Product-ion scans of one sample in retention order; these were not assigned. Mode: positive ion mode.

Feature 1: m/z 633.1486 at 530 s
197.0789 16
223.0591 13
225.0548 14
285.0007 15
286.0107 13
355.0732 14
357.0665 52
358.0732 13
359.0606 13
633.1491 999

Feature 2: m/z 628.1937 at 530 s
223.0617 475
225.0412 246
267.0003 228
281.0497 214
285.0087 418
299.0610 623
355.0695 999
356.0733 369
359.0307 307
371.1003 243

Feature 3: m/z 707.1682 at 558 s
123.0400 37
209.0762 26
255.1152 24
271.1108 23
300.0650 25
355.0729 28
357.0640 63
385.1832 24
433.0941 22
707.1696 999

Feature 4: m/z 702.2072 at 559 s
223.0625 421
225.0445 186
285.0071 298
297.0811 195
299.0608 517
355.0693 999
356.0691 321
357.0689 221
359.0287 404
371.1014 177

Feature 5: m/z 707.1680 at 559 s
197.0762 19
223.0687 16
237.1095 24
299.0614 26
355.0686 27
356.0713 33
357.0667 33
358.0685 16
361.0259 24
707.1688 999

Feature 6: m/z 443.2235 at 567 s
121.0645 604
123.0380 569
135.0770 500
137.0521 471
181.0868 488
183.0671 593
197.0781 970
237.1092 714
295.1511 447
441.2947 999

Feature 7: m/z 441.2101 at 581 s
121.0609 768
123.0400 825
137.0562 694
181.0802 999
193.0818 794
197.0782 967
237.1097 484
255.1190 589
307.1490 452
439.2348 494

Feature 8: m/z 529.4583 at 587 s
114.0639 43
123.0384 37
137.0560 60
181.0826 51
193.0844 37
197.0757 78
209.0771 52
223.0983 45
527.4410 175
529.4601 999

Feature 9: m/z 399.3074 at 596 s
123.0415 110
135.1140 53
179.0605 48
197.0765 66
207.0987 50
267.1236 50
338.3375 48
340.3585 63
397.1903 61
399.3081 999

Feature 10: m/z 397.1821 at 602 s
121.0610 811
123.0397 511
135.1142 427
183.0640 422
193.0766 436
207.1004 591
209.0752 999
221.1170 394
237.1094 516
338.3405 586

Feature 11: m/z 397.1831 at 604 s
123.0382 594
193.0821 547
195.0953 722
209.0802 999
235.0965 580
237.1100 857
251.0871 560
251.1220 695
338.3356 547
397.1810 736

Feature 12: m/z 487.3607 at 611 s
123.0414 87
135.0805 57
137.0566 46
139.0749 62
165.0878 50
197.0745 57
249.1073 42
267.1193 52
487.3615 999

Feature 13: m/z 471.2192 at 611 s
89.0578 395
123.0389 999
123.0820 378
138.0613 395
179.0679 353
181.0804 663
197.0813 646
209.0754 470
237.1110 365
281.1395 407

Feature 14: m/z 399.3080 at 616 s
114.0589 56
121.0636 116
121.0989 54
123.0367 89
165.0931 87
223.0926 57
237.1081 78
251.0914 51
397.1872 57
399.3078 999

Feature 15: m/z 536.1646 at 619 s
149.0435 352
167.0532 250
239.0980 180
281.0488 429
299.0620 999
300.0621 342
301.0580 281
344.9782 340
415.0367 257
533.3953 159

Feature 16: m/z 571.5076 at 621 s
89.0591 51
123.0384 79
133.0840 112
137.0559 80
197.0779 102
251.0868 50
253.1048 64
569.3115 61
569.4912 76
571.5053 999

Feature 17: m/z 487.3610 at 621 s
123.0393 103
181.0866 51
195.0980 53
197.0785 77
209.0790 58
223.0953 70
255.1130 55
295.1147 53
485.3939 71
487.3609 999

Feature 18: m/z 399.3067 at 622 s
121.0626 58
123.0398 127
177.0903 51
193.0833 57
197.0764 67
209.0755 104
237.1084 87
253.1392 59
267.1206 89
399.3073 999

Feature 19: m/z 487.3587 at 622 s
138.1028 41
197.0749 76
211.0951 42
255.1182 40
283.1129 49
327.1924 42
487.3594 999

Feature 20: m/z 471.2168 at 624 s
114.0636 690
123.0415 999
181.0806 486
195.0966 497
197.0764 546
209.0774 568
253.1058 486
267.1211 695
341.1610 535
469.3380 635

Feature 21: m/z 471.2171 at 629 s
123.0408 591
181.0829 999
193.0808 521
195.0974 493
197.0759 440
207.0973 379
209.0757 632
223.0942 303
235.1329 288
267.1214 269

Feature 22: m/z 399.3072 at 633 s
121.0619 90
123.0399 73
165.0853 64
193.0789 86
209.0789 103
211.0957 66
223.0929 88
267.1176 63
271.1489 66
399.3072 999

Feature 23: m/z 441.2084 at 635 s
121.0624 437
123.0412 999
163.0690 430
165.0516 422
181.0823 820
197.0809 462
209.0770 580
237.1085 655
251.1235 859
295.1464 419

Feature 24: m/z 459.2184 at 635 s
114.0632 70
123.0385 183
169.0496 62
179.0677 85
181.0823 81
183.0623 64
193.0808 97
237.1076 64
457.2697 64
457.3503 999

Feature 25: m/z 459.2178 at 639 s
123.0402 175
137.0534 99
193.0857 88
195.1029 61
197.0788 156
209.0775 52
211.0925 53
237.1114 77
239.0875 55
457.3491 999

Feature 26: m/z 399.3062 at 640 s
123.0399 157
163.0707 57
165.0519 76
181.0802 99
183.0631 64
195.1003 71
197.0771 99
225.0714 58
255.1214 79
399.3073 999

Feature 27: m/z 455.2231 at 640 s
123.0396 929
177.0886 736
179.0687 840
195.0969 929
209.0752 999
221.1108 497
251.1209 790
295.1462 586
325.1600 557
453.2433 601

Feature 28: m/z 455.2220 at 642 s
99.0427 361
123.0388 999
177.0849 325
179.1019 398
181.0793 542
209.0754 667
237.1080 414
251.0893 322
251.1271 312
267.1146 579

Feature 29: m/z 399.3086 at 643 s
137.0532 62
207.0972 53
209.0785 120
233.1859 70
237.1088 89
255.1176 66
267.1212 48
397.2147 58
399.3071 999

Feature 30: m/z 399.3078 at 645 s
121.0633 81
123.0404 187
137.0583 66
165.0885 85
181.0840 91
183.0607 71
197.0732 53
209.0769 87
253.1428 50
399.3073 999

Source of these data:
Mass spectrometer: maXis
Sample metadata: run type: blank
Title: Urine Storage Study 5.16.22
Repository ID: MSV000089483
